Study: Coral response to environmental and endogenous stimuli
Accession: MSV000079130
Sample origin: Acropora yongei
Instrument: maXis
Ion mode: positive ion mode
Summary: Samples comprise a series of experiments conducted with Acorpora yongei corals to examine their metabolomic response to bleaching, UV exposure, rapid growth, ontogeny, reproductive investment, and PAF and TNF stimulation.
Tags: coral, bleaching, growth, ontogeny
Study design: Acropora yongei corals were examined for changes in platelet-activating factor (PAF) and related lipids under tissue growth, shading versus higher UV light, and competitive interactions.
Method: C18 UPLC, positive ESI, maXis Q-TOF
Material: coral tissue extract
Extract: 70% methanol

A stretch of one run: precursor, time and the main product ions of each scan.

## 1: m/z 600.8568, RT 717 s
158.966|308
171.069|90
191.110|84
196.033|130
200.953|136
216.940|98
226.919|98
226.952|1000
227.953|96
228.957|92
263.098|76
265.966|102
294.943|196
295.018|122
327.910|66
361.165|82
362.927|426
366.895|66
394.282|80
395.038|116
396.879|78
396.915|116
430.915|682
431.915|84
433.347|72
461.362|86
465.223|96
473.287|102
498.903|124
506.948|68
533.298|68
566.892|186
584.508|82
598.340|138
598.628|96
599.283|78

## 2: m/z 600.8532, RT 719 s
120.991|62
150.128|76
158.963|216
192.073|101
226.950|1000
227.962|132
228.948|76
260.923|56
294.931|72
309.181|72
317.193|52
327.231|55
333.943|49
336.926|69
347.216|72
362.928|310
363.938|65
364.929|49
366.901|67
379.899|67
396.891|65
430.911|355
431.921|58
432.923|55
434.689|51
434.892|73
446.410|62
498.911|93
499.917|51
502.881|81
505.052|81
533.990|72
543.432|81
566.878|192
597.335|52
597.579|63

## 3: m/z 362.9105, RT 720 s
90.978|260
148.108|118
158.963|1000
159.183|59
159.972|107
226.951|435
227.952|105
230.059|410
232.052|100
240.051|219
242.048|132
263.158|100
275.156|71
277.127|100
279.072|41

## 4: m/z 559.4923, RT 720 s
140.964|360
158.961|570
200.951|290
209.076|456
216.921|755
217.085|351
217.921|325
218.915|342
226.949|816
229.071|175
230.937|763
265.959|386
277.143|412
287.773|202
298.908|281
308.333|456
330.778|193
335.129|448
352.908|298
354.911|535
357.144|448
358.162|412
366.908|544
399.175|535
423.241|421
434.049|263
445.359|1000
460.384|342
474.384|421
488.902|351
553.127|228
555.864|175
556.747|465
557.047|552
557.249|202
557.456|342

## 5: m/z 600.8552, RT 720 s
158.961|272
200.955|114
220.910|108
226.952|1000
227.955|134
243.938|91
257.925|83
265.959|100
294.931|116
298.991|91
309.992|75
328.087|89
328.899|73
330.945|81
338.852|114
352.908|77
362.926|729
363.927|85
394.892|83
395.893|102
404.921|116
430.911|525
431.928|98
434.891|73
445.324|71
468.266|77
477.114|77
499.898|118
503.991|83
535.456|71
566.892|154
568.923|114
570.876|140
593.851|75
597.625|69
598.423|69

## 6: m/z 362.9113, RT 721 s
90.976|269
91.986|160
148.114|185
149.118|177
158.965|1000
159.138|62
176.981|104
202.083|134
226.951|373
227.029|109
228.961|109
230.054|513
230.116|48
231.065|168
232.052|95
233.060|154
241.067|109
242.059|104
265.045|106
308.097|137
317.162|92
345.136|188
361.184|134
361.218|101

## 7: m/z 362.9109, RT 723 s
90.978|173
91.982|161
158.967|1000
159.853|55
160.977|182
176.984|97
190.012|106
217.043|116
226.952|410
227.964|125
230.065|523
231.076|173
232.060|73
240.051|134
242.061|140
244.078|237
295.217|176
306.202|134
357.417|52
361.220|158

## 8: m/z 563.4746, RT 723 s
123.118|55
129.988|46
146.981|49
158.967|405
159.964|53
197.983|48
215.069|42
216.929|72
226.954|1000
270.979|45
350.308|41
353.912|51
362.930|41
415.271|42
445.367|70
560.535|68
561.529|42
561.841|50

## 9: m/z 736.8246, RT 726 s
90.977|102
106.949|111
159.974|112
174.941|92
190.102|111
216.917|100
218.921|83
226.949|1000
227.959|104
244.921|88
258.977|83
265.999|95
294.935|163
336.920|90
338.170|87
362.924|355
401.926|122
420.877|122
430.915|568
430.965|83
435.168|82
447.914|80
469.925|87
498.894|129
500.912|94
515.895|92
522.591|138
530.867|92
566.884|247
567.888|97
583.887|77
601.220|88
633.513|82
634.871|122
636.241|80
702.850|150

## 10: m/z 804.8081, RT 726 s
90.973|95
158.962|110
174.941|95
226.952|1000
256.957|90
266.955|108
294.936|101
362.928|293
379.913|128
404.896|108
430.910|489
431.952|134
432.925|101
434.334|108
437.197|90
464.903|141
469.929|148
490.870|90
498.900|209
506.948|93
519.223|97
527.902|90
566.878|141
567.883|108
598.890|150
605.904|121
608.867|90
634.475|95
634.883|410
639.855|93
666.111|119
702.866|218
736.868|106
770.868|156
771.843|90
802.124|99

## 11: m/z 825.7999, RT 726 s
158.967|214
216.949|201
226.949|1000
265.961|184
284.900|151
292.192|148
294.935|164
362.927|408
419.445|151
420.887|158
422.884|184
430.920|385
469.929|247
472.897|164
509.173|161
522.593|164
523.586|174
555.882|158
556.865|322
561.494|178
566.859|171
566.893|316
605.907|326
608.878|145
624.872|164
625.927|145
634.876|339
686.441|138
702.853|207
715.353|161
741.852|211
759.584|181
790.952|138
809.859|178
812.864|151
822.509|138

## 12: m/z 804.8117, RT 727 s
120.894|173
158.962|279
226.902|122
226.950|1000
227.955|453
265.958|287
362.924|331
394.999|176
397.153|108
401.938|117
421.303|108
430.908|900
432.915|160
446.888|195
447.902|146
462.872|135
498.891|282
523.580|135
524.602|114
529.871|130
531.196|160
558.852|119
566.896|279
582.811|157
634.884|211
637.889|146
668.147|119
671.541|119
692.072|119
692.816|122
694.011|122
702.859|412
703.918|154
746.881|119
770.841|233
801.639|122

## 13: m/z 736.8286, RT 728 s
158.967|160
197.970|144
226.952|822
227.952|203
243.926|150
265.958|132
286.081|153
294.936|294
362.924|797
364.009|184
366.889|138
378.914|163
380.931|153
422.885|193
430.914|1000
430.986|209
431.924|144
432.934|184
446.884|144
447.909|187
461.914|156
462.873|144
464.948|169
465.235|144
498.901|144
524.621|178
532.459|135
546.115|132
566.899|193
567.885|178
591.153|178
634.882|273
636.893|341
665.927|135
702.874|166
734.618|132

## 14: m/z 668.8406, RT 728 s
158.963|384
200.944|211
226.951|1000
228.954|98
242.926|79
243.944|87
249.157|122
280.290|79
294.937|152
294.978|122
295.936|77
329.242|110
346.278|100
351.083|77
362.927|299
364.928|118
395.062|96
399.096|94
422.885|87
430.911|640
431.916|79
447.890|85
447.928|132
463.884|94
467.182|100
494.551|77
498.905|303
499.916|96
522.608|126
533.097|102
566.896|240
573.876|89
634.886|83
635.871|91
660.832|98
666.903|96

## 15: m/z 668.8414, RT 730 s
54.989|102
129.987|120
158.963|327
200.949|125
218.916|100
226.950|1000
227.956|91
228.951|146
249.141|100
265.955|177
269.962|98
281.936|118
294.938|125
325.002|132
336.928|198
362.927|495
363.929|116
404.938|91
429.286|109
430.916|609
430.978|111
431.927|98
435.062|84
461.906|98
486.240|125
488.863|111
492.111|89
498.897|264
532.896|89
566.009|89
566.889|407
567.331|98
633.856|91
634.874|200
634.910|234
635.877|136

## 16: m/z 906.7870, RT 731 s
158.960|253
211.246|69
226.953|537
227.968|62
294.937|105
352.886|55
355.914|52
362.417|58
362.927|497
362.989|53
363.930|83
404.906|63
428.982|62
430.916|1000
430.969|65
431.917|122
434.809|63
491.878|60
498.902|669
503.292|62
507.273|68
522.615|53
542.898|56
559.509|55
566.895|178
567.890|69
568.883|53
604.463|68
605.834|61
634.880|115
702.862|89
703.890|57
760.872|66
770.858|67
814.695|63
838.824|91

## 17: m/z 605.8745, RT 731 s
129.988|334
158.962|321
163.071|197
174.939|234
184.071|221
197.975|331
198.952|110
200.952|610
201.969|114
226.951|1000
230.928|200
231.065|152
243.945|152
264.723|103
265.962|821
266.004|128
266.970|231
268.943|162
284.293|128
298.909|172
305.966|131
336.925|155
343.068|110
357.279|138
362.288|179
394.312|131
430.913|135
440.158|210
464.837|107
468.186|162
482.050|169
488.855|110
522.637|145
527.361|190
603.393|152
603.563|159

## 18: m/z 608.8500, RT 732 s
158.970|169
174.940|143
200.955|614
226.949|616
237.115|153
242.921|127
243.938|132
248.065|153
249.186|106
265.964|325
266.153|106
268.945|108
270.977|265
310.915|101
334.133|111
336.257|161
336.926|1000
389.062|111
401.935|241
403.194|122
404.914|529
405.900|151
406.911|148
430.925|127
437.178|132
443.924|153
446.864|122
459.319|108
472.907|201
477.190|132
492.868|148
539.288|172
539.482|111
542.199|101
607.211|114
607.322|119

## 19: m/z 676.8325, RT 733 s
182.084|106
200.954|235
223.201|165
226.950|1000
242.920|149
265.962|339
266.975|137
268.962|137
270.993|137
294.935|134
335.845|152
336.924|947
337.243|162
337.927|144
338.926|124
362.926|448
372.999|129
401.940|276
402.867|134
402.943|119
404.914|648
404.959|139
405.922|127
406.926|190
430.913|868
431.698|154
431.905|106
443.928|154
469.927|119
472.901|408
540.851|109
540.895|149
570.859|111
579.910|116
582.869|124
647.886|129

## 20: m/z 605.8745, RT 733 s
129.986|176
130.999|95
158.964|119
172.116|98
197.969|60
200.951|1000
203.105|47
207.101|72
226.952|361
227.956|115
228.964|81
230.928|112
242.933|89
243.954|59
257.108|81
265.965|459
293.140|70
294.931|74
309.209|98
334.034|168
336.933|144
337.090|79
362.921|170
405.219|85
434.905|96
436.958|55
437.969|45
443.342|53
455.930|53
472.913|89
476.373|74
512.031|79
549.331|74
603.402|68
603.452|74
604.238|72

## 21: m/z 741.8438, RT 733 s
129.985|141
134.094|155
174.942|155
200.952|545
226.073|205
226.950|1000
265.963|845
266.972|252
294.937|266
296.992|172
305.977|195
336.931|727
362.927|269
363.929|165
368.909|148
371.214|168
401.935|165
402.927|175
404.917|189
410.916|151
420.875|192
430.906|199
456.291|162
461.022|148
469.928|172
511.941|178
515.917|165
540.897|182
566.881|246
582.861|300
608.880|148
675.583|151
690.814|162
701.394|165
719.862|189
739.570|168

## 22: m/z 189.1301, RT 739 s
80.921|129
121.083|138
123.099|159
133.100|174
134.096|1000
134.925|53
135.103|191
149.117|712
150.119|203
159.103|118
160.070|124
160.108|135
161.069|206
173.102|156
174.111|109
174.132|162

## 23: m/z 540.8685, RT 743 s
90.979|108
129.988|414
135.011|162
158.966|294
174.082|129
197.977|207
200.950|1000
202.997|192
221.973|117
226.948|414
265.293|69
265.964|246
266.961|126
267.049|120
267.978|141
270.969|192
284.289|120
293.138|189
294.267|102
295.149|111
304.970|111
329.126|111
336.913|120
352.920|174
359.029|126
362.946|63
425.246|138
505.279|168
521.403|114

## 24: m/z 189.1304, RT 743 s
103.058|179
106.062|153
108.901|143
119.070|182
133.080|130
134.096|1000
135.098|140
136.106|153
145.084|137
146.090|163
148.113|485
149.118|521
149.148|59
150.129|222
160.095|143
172.110|130
174.132|287
174.174|169

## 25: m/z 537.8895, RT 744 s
107.952|100
124.896|149
129.986|139
147.997|46
158.960|252
158.984|169
162.936|117
195.096|147
197.968|149
197.995|112
198.951|139
200.952|1000
226.950|130
230.943|132
240.901|81
243.933|156
265.961|428
267.205|93
299.290|78
301.207|132
310.921|127
322.888|166
336.924|174
404.064|86
420.841|122
439.222|68
494.559|81
507.885|100
536.318|115

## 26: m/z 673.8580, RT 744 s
129.985|281
158.956|258
162.045|132
174.954|126
200.949|677
200.979|165
205.077|165
226.949|1000
227.949|141
242.938|153
265.963|497
266.969|141
267.957|144
268.964|153
305.144|150
309.992|147
333.964|189
336.928|482
338.720|159
341.024|150
358.324|135
368.915|144
379.905|141
400.265|162
404.028|174
404.916|132
405.321|156
430.907|245
472.893|204
482.157|156
574.519|150
613.521|135
613.561|135
640.827|147
671.541|189
671.610|147

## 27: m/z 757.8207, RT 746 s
158.968|531
200.950|158
226.952|1000
226.995|123
249.179|141
267.125|153
294.935|144
297.339|111
304.964|139
347.138|104
362.923|264
363.911|125
366.010|104
404.920|104
420.882|248
420.928|153
424.168|104
430.904|209
466.211|107
470.924|186
472.910|176
488.882|306
489.070|102
489.894|183
494.587|128
556.855|123
566.886|116
605.907|211
608.880|125
619.498|107
622.111|104
624.845|276
624.919|116
634.886|139
676.866|104
728.817|121

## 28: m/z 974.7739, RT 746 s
158.965|222
164.919|64
216.915|75
226.949|429
268.966|87
294.941|208
348.709|77
362.924|262
364.944|71
429.076|68
430.915|1000
431.928|63
431.957|88
432.921|75
434.469|70
486.117|89
498.756|68
498.902|465
499.908|154
500.897|70
566.279|71
566.890|645
567.920|78
568.904|63
575.461|66
624.859|66
634.866|507
679.997|68
702.867|316
715.894|73
768.615|70
770.850|82
842.998|67
872.789|110
906.822|64
907.805|73

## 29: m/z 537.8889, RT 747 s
129.985|645
131.971|106
148.936|115
158.965|308
180.115|165
197.931|115
197.973|246
200.951|1000
226.950|162
227.956|146
228.955|137
230.118|143
242.294|209
256.958|122
264.992|212
265.963|290
266.956|131
279.089|125
282.136|137
282.273|212
334.165|146
336.930|184
340.092|56
375.941|106
379.155|118
401.310|97
436.275|143
470.272|146
476.377|97
487.316|203
495.260|62
502.881|103
534.593|125
535.325|137

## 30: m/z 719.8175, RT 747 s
129.987|101
135.002|77
158.964|202
200.951|144
226.950|1000
242.924|120
243.940|125
248.900|74
251.131|70
265.957|101
266.962|99
271.983|71
294.022|96
310.923|80
327.901|79
336.923|79
362.924|181
379.925|76
406.987|76
422.870|73
430.907|93
445.237|70
447.053|77
447.918|91
449.383|77
462.865|80
469.929|125
489.387|86
492.902|91
515.888|85
519.252|80
540.894|67
598.854|74
601.189|70
608.904|86
660.905|79

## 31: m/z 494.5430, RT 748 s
90.984|299
158.966|1000
163.074|370
210.992|480
211.013|283
214.114|472
216.928|409
226.953|559
229.133|205
242.283|315
256.260|236
270.306|275
271.314|417
281.002|465
281.128|323
295.150|323
298.930|213
333.166|244
347.176|228
352.974|236
361.213|346
362.925|291
383.282|291
391.267|409
397.183|252
421.161|354
439.265|268
489.898|181
490.220|236
491.322|173

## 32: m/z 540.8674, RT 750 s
106.958|85
130.003|115
134.011|90
135.043|103
158.979|264
173.100|139
197.992|94
200.973|1000
203.017|70
218.970|94
226.972|270
228.971|74
243.964|77
265.985|85
267.083|56
270.994|52
282.315|72
302.244|67
310.956|65
330.877|45
336.969|58
406.991|85
407.316|49
422.273|67
453.301|103
457.378|101
498.437|50
537.682|72
539.322|47

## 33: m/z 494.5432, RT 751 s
91.002|558
135.016|369
158.977|459
200.973|328
216.941|361
226.981|1000
237.132|443
242.307|844
244.110|320
256.299|148
264.945|246
305.152|295
360.211|410
362.053|197
364.260|369
415.485|246
425.254|295
429.447|328
443.882|279
492.353|271

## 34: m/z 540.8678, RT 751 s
90.981|118
130.002|316
131.003|204
135.020|339
155.123|138
158.980|342
163.090|138
175.978|86
197.993|112
200.971|1000
201.982|129
226.975|201
229.069|152
237.124|95
237.995|184
265.993|103
268.968|121
270.131|95
296.132|155
336.967|172
339.199|95
347.341|184
365.264|103
366.924|112
369.311|149
466.169|101
466.922|118
496.389|112
538.345|109

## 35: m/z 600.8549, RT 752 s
90.975|109
158.963|501
160.967|173
226.949|1000
227.951|407
228.956|176
229.951|112
231.932|155
281.136|103
294.937|131
295.093|182
302.212|192
328.923|134
361.154|94
362.925|854
363.006|140
365.902|131
366.083|97
366.887|176
387.122|115
398.112|94
415.930|119
430.913|413
431.919|109
473.139|112
474.885|103
484.128|119
498.897|465
498.980|128
499.909|143
504.843|119
558.413|140
566.889|255
567.873|152
580.994|94
598.845|131

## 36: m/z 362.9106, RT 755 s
90.978|380
115.055|120
124.842|81
135.081|152
149.114|136
158.962|1000
159.082|113
159.964|120
161.194|99
175.114|170
176.978|181
194.079|94
226.949|419
230.058|652
231.056|115
232.057|259
233.072|136
238.119|131
240.005|86
240.049|194
242.051|157
261.142|63
271.089|107
295.256|115
345.158|139
360.967|55

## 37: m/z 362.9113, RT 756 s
90.976|309
149.118|109
158.963|1000
174.184|56
191.848|86
214.045|128
226.949|419
226.988|112
230.054|374
231.064|346
232.057|116
233.052|67
240.056|184
241.061|95
242.051|102
243.057|156

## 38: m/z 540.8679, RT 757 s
129.987|326
143.995|128
158.964|163
171.062|140
174.936|116
197.077|131
197.972|136
200.951|1000
201.957|157
218.923|151
226.953|593
239.970|154
243.943|110
257.304|107
265.959|312
271.096|107
283.280|166
294.925|163
301.006|95
334.996|80
336.941|116
366.899|169
407.141|136
456.232|178
471.249|128
473.234|119
537.621|98
538.618|62
539.177|131

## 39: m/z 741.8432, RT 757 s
129.986|156
158.961|268
165.094|159
200.947|432
226.953|1000
227.951|138
228.956|141
264.964|174
265.963|570
294.929|521
315.948|125
322.201|117
333.956|125
336.928|495
362.926|177
363.943|159
378.889|128
379.916|122
381.302|115
401.936|159
402.928|135
404.909|458
430.896|130
439.162|115
462.361|122
469.909|206
498.905|169
508.602|112
508.943|117
515.908|146
540.877|112
566.867|146
566.915|138
575.844|135
581.541|120
603.319|128

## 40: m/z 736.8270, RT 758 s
158.962|232
159.962|109
194.985|91
199.988|89
226.951|1000
227.955|87
242.919|94
295.963|91
336.704|78
336.916|80
337.121|91
348.287|85
362.885|107
362.924|531
362.976|92
394.883|78
404.924|100
429.087|98
430.911|402
431.907|96
465.242|85
492.114|87
498.905|272
500.908|83
514.874|85
529.898|89
530.851|101
566.885|264
567.878|121
570.902|85
595.874|89
634.865|232
635.875|78
639.296|92
702.869|82
703.041|91
